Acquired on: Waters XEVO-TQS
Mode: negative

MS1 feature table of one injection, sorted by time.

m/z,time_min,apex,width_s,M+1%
267.908,1.54,2.7e6,29,-
293.194,1.54,2.5e6,24,-
119.067,1.58,3.8e6,50,-
225.018,1.58,3.8e6,18,-
375.130,1.58,3.8e6,24,-
217.784,1.58,3.7e6,95,-
245.695,1.58,3.6e6,47,-
117.851,1.58,3.5e6,40,-
219.640,1.58,3.4e6,26,-
208.757,1.58,3.2e6,24,-
200.627,1.58,3.2e6,21,-
192.817,1.58,3.2e6,26,-
240.701,1.58,3.1e6,21,-
385.052,1.58,3.0e6,21,-
156.903,1.58,3.0e6,66,-
192.625,1.58,3.0e6,18,-
173.164,1.58,2.9e6,18,-
141.154,1.58,2.7e6,29,-
194.866,1.58,2.6e6,26,-
200.563,1.58,2.4e6,34,-
218.104,1.63,4.4e6,53,-
168.874,1.63,4.2e6,40,-
174.700,1.63,4.2e6,26,-
197.042,1.63,4.1e6,29,-
196.978,1.63,4.0e6,58,-
193.073,1.63,4.0e6,29,-
374.874,1.63,4.0e6,50,-
173.036,1.63,3.7e6,11,-
175.212,1.63,3.6e6,32,-
99.669,1.63,3.6e6,40,-
374.682,1.63,3.5e6,50,-
202.228,1.63,3.4e6,50,-
238.909,1.63,3.4e6,24,-
196.786,1.63,3.4e6,32,-
374.490,1.63,3.3e6,53,-
220.024,1.63,3.3e6,34,-
224.825,1.63,3.2e6,24,-
225.146,1.63,3.1e6,24,-
135.456,1.63,3.0e6,55,-
117.915,1.63,3.0e6,47,-
